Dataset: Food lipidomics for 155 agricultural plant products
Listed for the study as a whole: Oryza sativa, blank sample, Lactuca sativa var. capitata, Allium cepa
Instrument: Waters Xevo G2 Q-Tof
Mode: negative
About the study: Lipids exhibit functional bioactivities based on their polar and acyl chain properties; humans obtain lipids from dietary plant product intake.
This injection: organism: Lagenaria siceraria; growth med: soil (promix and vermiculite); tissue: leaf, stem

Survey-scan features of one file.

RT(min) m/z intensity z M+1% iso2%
0.06 214.884 2.0e2 - - -
0.07 261.890 3.8e2 - - -
0.07 178.976 2.6e2 - - -
0.08 144.885 2.3e2 - - -
0.09 199.803 6.4e2 - - -
0.09 189.861 2.8e2 - - -
0.09 341.055 2.4e2 - - -
0.09 223.840 2.1e2 - - -
0.10 205.837 2.3e2 - - -
0.11 106.042 2.9e2 - - -
0.11 143.864 2.3e2 - - -
0.11 257.823 5.0e2 - - -
0.11 180.836 3.6e2 - - -
0.11 161.852 2.1e2 - - -
0.12 130.041 3.1e2 - - -
0.12 320.721 2.2e2 - - -
0.12 297.876 2.1e2 - - -
0.12 210.950 4.0e2 - - -
0.13 263.892 2.3e2 - - -
0.13 255.822 4.1e2 - - -
0.13 100.937 3.7e2 - - -
0.13 257.819 3.0e2 - - -
0.13 297.866 2.2e2 - - -
0.13 134.035 1.9e2 - - -
0.14 341.046 2.2e2 - - -
0.14 255.819 5.1e2 - - -
0.14 261.896 4.4e2 - - -
0.15 178.982 2.5e2 - - -
0.16 206.974 3.1e2 - - -
0.16 125.875 2.8e2 - - -
0.16 195.813 6.4e2 - - -
0.16 100.932 4.6e2 - - -
0.16 168.885 3.2e2 - - -
0.16 146.938 3.0e2 - - -
0.16 245.898 2.1e2 - - -
0.16 106.042 3.5e2 - - -
0.17 261.892 3.6e2 - - -
0.17 303.935 2.9e2 - - -
0.18 180.841 6.4e2 - - -
0.18 100.936 4.9e2 - - -
0.19 187.859 3.8e2 - - -
0.19 341.051 2.3e2 - - -
0.19 263.891 2.1e2 - - -
0.19 160.843 3.6e2 - - -
0.19 137.010 1.9e2 - - -
0.19 109.041 7.0e2 - - -
0.19 297.873 2.0e2 - - -
0.20 257.821 6.7e2 - - -
0.20 107.026 2.0e2 - - -
0.20 341.916 2.0e2 - - -
0.21 125.871 4.1e2 - - -
0.21 223.841 1.9e2 - - -
0.21 144.884 2.4e2 - - -
0.22 144.880 2.0e2 - - -
0.22 134.038 3.5e2 - - -
0.26 409.073 6.8e2 - - -
0.26 323.083 4.4e2 - - -
0.29 146.034 4.1e2 - - -
0.33 417.215 2.2e2 - - -
0.35 192.994 7.3e2 - - -
0.35 441.014 4.3e2 - - -
0.35 402.075 2.7e2 - - -
0.36 609.136 2.1e2 - - -
0.37 430.982 2.9e2 - - -
0.37 116.928 2.5e2 - - -
0.38 503.932 2.8e2 - - -
0.39 315.047 2.0e2 - - -
0.40 206.971 6.9e2 - - -
0.40 178.978 3.9e2 - - -
0.40 102.948 3.1e2 - - -
0.41 146.939 7.4e2 - - -
0.41 178.975 4.3e2 - - -
0.41 137.004 2.5e2 - - -
0.42 132.868 4.4e2 - - -
0.42 144.883 2.1e2 - - -
0.42 195.907 2.0e2 - - -
0.43 206.974 5.2e2 - - -
0.43 134.866 5.0e2 - - -
0.43 136.862 2.0e2 - - -
0.44 221.847 5.3e2 - - -
0.44 210.952 4.6e2 - - -
0.44 187.862 3.6e2 - - -
0.44 320.719 2.6e2 - - -
0.45 137.009 3.1e2 - - -
0.45 303.944 2.2e2 - - -
0.46 467.957 4.5e2 - - -
0.47 469.947 2.9e2 - - -
0.47 601.312 2.0e2 - - -
0.47 466.964 3.6e2 - - -
0.47 463.096 3.5e2 - - -
0.47 123.056 2.5e2 - - -
0.48 257.821 3.1e2 - - -
0.48 162.838 2.1e2 - - -
0.49 161.023 4.2e2 - - -
0.49 447.093 2.8e2 - - -
0.49 503.123 3.5e2 - - -
0.49 148.050 3.4e2 - - -
0.50 255.825 3.1e2 - - -
0.50 263.893 2.1e2 - - -
0.50 261.894 3.2e2 - - -
